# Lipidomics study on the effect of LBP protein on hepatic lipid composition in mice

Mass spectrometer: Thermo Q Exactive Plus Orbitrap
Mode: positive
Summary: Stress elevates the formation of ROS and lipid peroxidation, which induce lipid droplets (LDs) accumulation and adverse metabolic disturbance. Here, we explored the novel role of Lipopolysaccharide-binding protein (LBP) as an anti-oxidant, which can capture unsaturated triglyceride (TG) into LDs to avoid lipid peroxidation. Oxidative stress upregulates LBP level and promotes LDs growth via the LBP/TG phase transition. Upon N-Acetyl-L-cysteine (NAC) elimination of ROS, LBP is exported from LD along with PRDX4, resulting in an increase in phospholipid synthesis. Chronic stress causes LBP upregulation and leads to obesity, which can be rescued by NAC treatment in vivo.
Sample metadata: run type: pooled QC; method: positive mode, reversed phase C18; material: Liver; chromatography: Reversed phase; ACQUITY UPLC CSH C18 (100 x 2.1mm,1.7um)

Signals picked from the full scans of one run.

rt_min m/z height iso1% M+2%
12.81 695.7016 2.1e6 51 -
12.81 652.6343 1.2e6 - -
12.81 697.5370 1.1e6 - -
12.81 1238.1688 9.3e5 - -
12.81 681.6853 8.5e5 - -
12.85 653.4744 3.1e6 45 -
12.85 746.6291 2.2e6 52 18
12.85 854.6934 1.3e6 - -
12.87 631.4932 1.6e7 42 9
12.87 820.6620 1.5e7 48 14
12.87 780.6695 1.1e7 49 17
12.87 844.6767 6.7e6 61 15
12.87 830.7079 6.6e6 52 24
12.87 718.5975 5.5e6 52 -
12.87 676.5511 4.1e6 43 -
12.87 808.6201 3.8e6 56 -
12.87 660.6282 3.1e6 43 -
12.87 732.6144 2.5e6 62 -
12.87 619.6203 1.3e6 - -
12.87 836.6406 1.1e6 - -
12.87 1000.7642 1.1e6 54 59
12.87 596.5976 9.8e5 - -
12.89 828.6803 3.2e6 40 -
12.89 756.6128 2.4e6 50 101
12.89 764.5723 2.2e6 43 19
12.89 825.6813 1.3e6 65 -
12.89 580.5641 8.5e5 - -
12.89 1150.8043 8.4e5 114 -
12.91 735.7322 3.6e6 45 -
12.91 721.7164 2.0e6 57 -
12.91 255.2100 1.1e6 - -
12.91 679.6733 1.1e6 - -
12.91 1026.7728 9.9e5 64 90
12.91 707.7011 9.6e5 - -
12.93 841.7137 1.3e7 51 14
12.93 656.5938 1.2e7 47 8
12.93 818.6612 4.4e6 44 -
12.93 760.6200 2.4e6 - -
12.93 870.6916 2.3e6 51 17
12.93 274.2734 2.0e6 - -
12.93 1254.1344 1.5e6 - -
12.93 674.6071 1.3e6 - -
12.93 668.5811 1.3e6 - -
12.93 603.5325 1.3e6 - -
12.93 575.5025 9.4e5 - -
12.93 734.6045 9.1e5 - -
12.93 960.7593 9.0e5 70 49
12.93 848.7678 8.8e5 - -
12.96 579.5333 1.4e7 39 -
12.96 1216.0633 1.2e7 79 32
12.96 635.5006 4.8e6 - -
12.96 996.7296 3.4e6 62 -
12.96 956.7370 1.8e6 58 -
12.96 1052.7892 9.0e5 - -
12.96 858.7156 8.7e5 63 -
12.96 650.6413 8.4e5 - -
12.98 270.2290 4.3e6 9 -
12.98 313.2727 3.5e6 - -
12.98 1242.0775 1.5e6 70 -
12.98 904.7565 1.5e6 62 -
12.98 876.7256 1.4e6 60 -
12.98 782.6288 1.2e6 46 -
12.98 884.7309 9.4e5 54 -
13.00 1434.2184 3.2e6 85 -
13.00 808.6451 2.3e6 - -
13.00 847.7219 1.8e6 - -
13.02 204.1720 9.2e6 - -
13.02 816.6286 3.9e6 - -
13.02 1653.3751 1.5e6 - -
13.02 399.2517 1.3e6 - -
13.03 203.9275 1.3e7 13 -
13.03 749.5467 9.9e6 58 21
13.03 894.6928 8.1e6 52 24
13.03 204.1782 6.0e6 - -
13.03 853.6548 5.0e6 51 -
13.03 765.5232 3.7e6 45 21
13.03 690.6018 1.9e6 52 -
13.03 467.3147 1.7e6 - -
13.03 535.3773 1.5e6 - -
13.03 577.4228 1.3e6 - -
13.03 301.2227 1.3e6 - -
13.03 509.3617 1.3e6 - -
13.03 810.6415 1.3e6 57 -
13.03 441.2993 1.3e6 - -
13.03 1019.7451 1.1e6 - -
13.03 646.4908 1.1e6 - -
13.03 1486.2484 9.4e5 - -
13.03 251.1999 8.4e5 - -
13.06 605.5486 5.0e6 41 -
13.06 367.3194 2.1e6 - -
13.06 902.7428 2.1e6 - -
13.06 771.6036 1.7e6 - -
13.06 1245.0249 1.7e6 112 -
13.06 301.2306 1.5e6 - -
13.06 523.3774 9.5e5 - -
13.06 817.1236 8.6e5 - -
13.08 339.2885 6.9e6 18 -
13.08 671.5587 6.5e6 46 -
13.08 341.3042 5.6e6 23 -
13.08 661.5159 4.5e6 39 -
13.08 631.5638 2.5e6 44 -
13.08 1460.2308 2.4e6 78 48
13.08 1268.0946 2.4e6 91 -
13.08 687.5323 2.0e6 43 -
13.08 623.5614 1.3e6 - -
13.08 1294.1083 1.2e6 104 -
13.08 649.5749 1.0e6 - -
13.10 828.6900 1.2e7 62 18
13.10 722.6282 4.2e6 39 -
13.10 810.6815 3.7e6 47 -
13.12 850.6713 2.0e6 50 -
13.12 699.5520 1.7e6 39 -
13.12 636.6277 1.1e6 - -
13.14 720.6131 6.7e6 47 -
13.14 748.6445 2.9e6 52 19
13.14 632.6342 1.6e6 - -
13.14 903.7445 1.4e6 - -
13.14 905.6660 1.0e6 55 -
13.14 904.8292 8.2e5 56 -
13.14 1034.7577 8.2e5 76 -
13.16 928.7581 3.9e6 67 -
13.16 956.7884 2.0e6 69 -
13.16 933.7131 2.0e6 - -
13.16 916.7572 8.7e5 - -
13.16 806.6291 8.6e5 - -
13.18 580.6020 1.2e6 - -
13.18 638.6076 1.2e6 - -
13.21 836.7315 1.6e6 49 -
13.21 854.6884 1.3e6 60 -
13.21 834.7146 9.1e5 - -
13.21 864.7629 8.8e5 - -
13.23 870.6930 6.9e6 51 13
13.23 692.6183 6.7e6 47 11
13.23 706.6811 3.7e6 40 -
13.23 978.7718 1.1e6 - -
13.25 612.6076 1.0e7 49 13
13.25 693.6894 9.3e6 51 -
13.25 692.6661 8.5e6 - -
13.25 721.7174 7.4e6 72 -
13.25 686.5848 5.4e6 47 20
13.25 264.2681 5.3e6 - -
13.25 773.6536 2.9e6 49 -
13.25 648.3298 1.9e6 - -
13.25 282.2784 1.7e6 - -
13.25 648.9429 1.4e6 - -
13.25 600.6080 1.3e6 - -
13.27 654.6381 3.5e6 41 -
13.27 926.7429 8.5e5 - -
13.27 1046.7712 8.4e5 - -
13.29 976.7607 1.2e6 - -
13.29 980.7862 9.3e5 - -
13.31 1292.2149 1.4e7 89 40
13.31 802.6308 1.6e6 - -
13.31 265.2713 1.1e6 - -
13.31 953.7609 8.9e5 - -
13.33 709.7173 1.3e7 56 13
13.33 586.5912 5.4e6 50 -
13.33 666.6502 5.0e6 - -
13.33 695.7010 4.7e6 46 -
13.33 667.6738 4.3e6 52 -
13.33 660.5686 2.6e6 43 -
13.33 680.6643 2.4e6 - -
13.33 808.7002 1.3e6 63 -
13.35 780.6688 2.0e6 63 -
13.35 852.6467 1.6e6 - -
13.35 940.7938 1.4e6 - -
13.35 770.6277 1.2e6 - -
13.37 794.6851 1.3e7 48 17
13.37 696.6278 2.3e6 52 -
13.37 1456.2838 1.7e6 77 -
13.37 674.6434 1.5e6 38 -
13.37 724.6589 9.5e5 - -
13.39 834.6784 1.2e7 - -
13.39 933.2680 1.0e7 - -
13.39 947.2840 3.7e6 94 87
13.39 226.5610 2.4e6 - -
13.39 836.6824 2.2e6 - -
13.39 226.8110 2.0e6 45 -
13.39 227.0606 1.9e6 - -
13.39 862.6873 1.7e6 59 -
13.39 857.7523 1.2e6 - -
13.39 226.8180 1.1e6 - -
13.39 850.6509 9.9e5 - -
13.39 227.0678 9.5e5 - -
13.39 964.7921 8.5e5 - -
13.41 860.6740 2.4e6 - -
13.41 839.6981 1.1e6 56 -
13.46 626.5903 2.0e6 54 -
13.46 988.7642 1.5e6 - -
13.48 762.6597 1.4e6 57 -
13.50 862.7460 2.4e6 - -
13.50 880.7018 2.2e6 51 -
13.50 764.5724 1.7e6 62 -
13.50 824.6538 8.8e5 - -
13.52 736.6399 2.2e6 52 -
13.52 692.6189 8.2e5 - -
13.54 708.6128 1.5e7 49 13
13.54 713.5684 2.6e6 41 -
13.54 633.5429 2.0e6 - -
13.54 851.6966 1.9e6 50 -
13.54 808.6441 1.8e6 56 -
13.54 639.4957 1.1e6 - -
13.54 617.5109 9.4e5 - -
13.56 525.4657 1.5e7 36 8
13.56 682.5973 4.0e6 66 -
13.56 1071.9070 3.0e6 66 -
13.56 739.5836 1.8e6 56 -
13.56 641.5108 1.6e6 41 -
13.56 200.1512 1.5e6 - -
13.56 615.4956 1.4e6 - -
13.56 685.5747 1.4e6 - -
13.56 547.4476 1.1e6 - -
13.56 680.6184 9.1e5 - -
13.59 201.1634 1.6e7 17 -
13.59 659.5585 1.0e7 46 9
13.59 734.6284 9.7e6 47 -
13.59 227.1789 7.6e6 18 -
13.59 793.6845 6.0e6 - -
13.59 794.6870 4.9e6 - -
13.59 214.1718 3.9e6 - -
13.59 663.4533 3.3e6 44 16
13.59 524.4569 2.7e6 - -
13.59 267.2116 2.6e6 - -
13.59 523.4508 2.5e6 - -
13.59 654.6029 2.4e6 52 -
13.59 643.5269 1.7e6 - -
13.59 569.4552 1.7e6 54 -
13.59 241.1951 1.6e6 - -
13.59 856.7014 1.5e6 - -
13.59 537.4446 1.4e6 - -
13.59 391.2833 1.3e6 - -
13.59 541.4606 1.0e6 - -
13.59 215.1792 9.6e5 - -
13.59 226.1710 8.6e5 - -
13.61 680.4793 1.7e6 50 -
13.61 254.2027 1.4e6 - -
13.63 936.7646 2.4e6 78 -
13.63 551.4815 1.3e6 - -
13.63 688.5994 1.1e6 - -
13.63 575.5023 9.9e5 - -
13.63 889.6910 8.2e5 - -
13.65 760.6440 1.6e7 52 18
13.65 694.5976 5.4e6 49 -
13.65 765.6020 4.1e6 56 -
13.65 778.6543 3.6e6 62 -
13.65 941.7184 1.5e6 - -
13.65 700.6236 1.5e6 45 -
13.65 694.6805 1.4e6 - -
13.65 1054.8049 1.0e6 - -
13.65 705.5790 9.8e5 - -
13.65 781.5731 9.6e5 - -
13.65 740.5220 9.4e5 55 -
13.65 699.5526 8.7e5 - -
13.67 658.6106 1.2e7 45 -
13.67 910.7489 3.1e6 80 -
13.67 804.6751 2.2e6 46 -
13.67 952.7584 1.7e6 57 -
13.67 1028.7887 1.5e6 71 105
13.67 908.7337 1.0e6 - -
13.67 722.6279 9.8e5 - -
13.69 624.6288 1.6e7 44 11
13.69 646.6108 4.4e6 51 -
13.69 982.8051 2.9e6 67 -
13.69 746.6290 2.2e6 54 -
13.69 878.7421 2.2e6 73 -
13.69 720.6130 1.8e6 46 -
13.69 861.6787 1.2e6 - -
13.69 738.7524 1.2e6 - -
13.69 883.6973 1.2e6 - -
13.69 536.5763 1.1e6 - -
13.69 768.6709 1.0e6 - -
13.69 987.7650 8.5e5 - -
13.71 1047.8107 1.1e6 70 -
13.73 962.7217 3.0e6 67 48
13.73 891.7037 1.6e6 - -
13.73 1008.8207 1.1e6 58 -
13.75 644.6337 6.8e6 50 11
13.75 810.6597 5.2e6 - -
13.75 684.6264 4.5e6 51 13
13.75 886.6905 2.6e6 61 -
13.75 763.7643 1.9e6 45 -
13.75 749.7481 1.4e6 54 -
13.75 830.6856 1.3e6 52 -
13.75 835.6018 1.3e6 67 -
13.75 772.6441 1.0e6 - -
13.77 806.6859 5.1e6 49 -
13.77 812.6756 4.4e6 78 -
13.77 789.5996 3.5e6 53 -
13.77 834.7155 2.1e6 52 -
13.77 868.7427 9.3e5 - -
13.77 805.5740 8.9e5 - -
13.77 203.6643 8.2e5 - -
13.80 668.6548 8.4e6 46 11
13.80 758.6282 3.3e6 56 -
13.82 832.6997 2.4e6 61 -
13.82 763.6612 1.1e6 - -
13.84 723.7330 1.7e7 56 15
13.84 1272.2491 1.4e7 84 44
13.84 680.6662 5.7e6 - -
13.84 709.7180 5.2e6 50 12
13.84 960.7653 3.9e6 79 -
13.84 600.6077 3.9e6 38 -
13.84 681.6875 3.6e6 52 -
13.84 674.5848 3.5e6 48 12
13.84 694.6821 3.2e6 53 14
13.84 264.2681 1.9e6 - -
13.84 637.6935 1.4e6 - -
13.84 988.7919 1.4e6 75 -
13.84 1176.8551 1.3e6 72 -
13.84 954.7718 1.2e6 - -
13.84 839.6913 1.1e6 36 -
13.84 808.6972 9.7e5 - -
13.86 904.7584 1.1e7 57 25
13.86 909.7135 5.3e6 50 18
13.86 932.7866 4.9e6 59 24
13.86 826.7129 3.4e6 53 17
13.86 925.6870 1.3e6 67 25
13.86 965.7230 1.2e6 61 -
13.88 935.7303 3.1e6 35 -
13.88 988.8534 1.0e6 68 40
13.88 702.6389 8.7e5 - -
13.90 958.8013 2.0e6 65 -
13.90 867.7035 1.4e6 42 -
13.90 863.7504 1.3e6 - -
13.90 951.7013 8.3e5 70 -
13.93 846.6928 2.8e6 58 28
13.95 696.6131 6.2e6 44 11
13.95 893.7186 3.3e6 61 -
13.95 864.7624 3.2e6 52 -
13.95 838.7469 1.3e6 - -
13.95 1002.7804 1.1e6 60 -
13.95 701.5690 1.1e6 - -
13.95 870.7171 1.0e6 44 -
13.95 608.5979 8.8e5 - -
13.95 980.7871 8.5e5 59 -
13.97 836.6754 9.4e6 59 25
13.97 722.6287 8.9e6 46 29
13.97 482.9530 6.3e6 66 -
13.97 964.8982 3.5e6 64 18
13.97 750.6594 2.6e6 48 13
13.97 891.7805 2.1e6 69 -
13.97 841.6304 1.8e6 55 18
13.97 919.7334 1.7e6 53 -
13.97 984.7654 1.6e6 65 38
13.97 896.7328 1.3e6 37 17
13.97 727.5850 1.3e6 59 -
13.97 885.7367 1.3e6 - -
13.97 267.2103 1.2e6 - -
13.97 1006.7837 1.2e6 48 -
13.97 1283.1791 1.0e6 88 44
13.97 943.7355 9.9e5 - -
13.97 955.7752 8.9e5 - -
13.97 942.7281 8.9e5 - -
13.99 1272.1263 6.5e6 84 38
13.99 930.7734 6.3e6 68 -
13.99 607.5657 4.9e6 46 -
13.99 872.7091 3.9e6 56 12
13.99 663.5323 3.9e6 41 -
13.99 936.7681 3.6e6 62 -
13.99 934.7477 1.6e6 - -
13.99 879.7436 1.6e6 - -
13.99 652.6598 1.3e6 - -
13.99 715.5443 1.3e6 41 -
13.99 1010.7804 1.0e6 63 -
14.01 642.6030 1.0e7 41 7
14.01 814.6904 5.7e6 - -
14.01 791.6147 4.1e6 49 16
14.01 694.6340 2.5e6 55 -
14.01 748.6444 2.4e6 48 -
14.01 341.3043 2.2e6 24 -
14.01 699.5887 1.5e6 37 -
14.01 856.6990 1.4e6 56 -
14.01 944.7382 1.2e6 - -
14.01 557.4557 1.1e6 - -
14.04 888.7627 5.6e6 64 -
14.04 843.7309 4.8e6 59 19
14.04 988.7379 3.5e6 74 48
14.04 853.7272 1.8e6 60 -
14.06 832.7010 5.1e6 54 -
14.06 860.7312 2.8e6 53 -
14.06 882.7156 1.2e6 59 -
14.08 668.6186 2.1e6 48 -
14.08 867.6460 2.0e6 63 -
14.08 673.5738 1.3e6 - -
14.10 1007.2883 1.3e7 - -
14.10 1022.3038 5.9e6 89 59
14.10 1021.3040 5.6e6 - -
14.10 858.7155 2.4e6 59 -
14.10 245.3157 2.0e6 - -
14.10 245.0657 2.0e6 - -
14.10 245.5653 1.8e6 - -
14.10 245.3237 1.0e6 - -
14.10 965.2514 9.8e5 - -
14.10 962.7256 8.7e5 59 -
14.10 245.5733 8.7e5 - -
14.13 782.6844 9.6e5 - -
14.15 810.6596 1.4e7 56 -
14.15 634.6486 4.8e6 44 -
14.15 815.6153 3.0e6 55 -
14.15 789.6775 1.8e6 - -
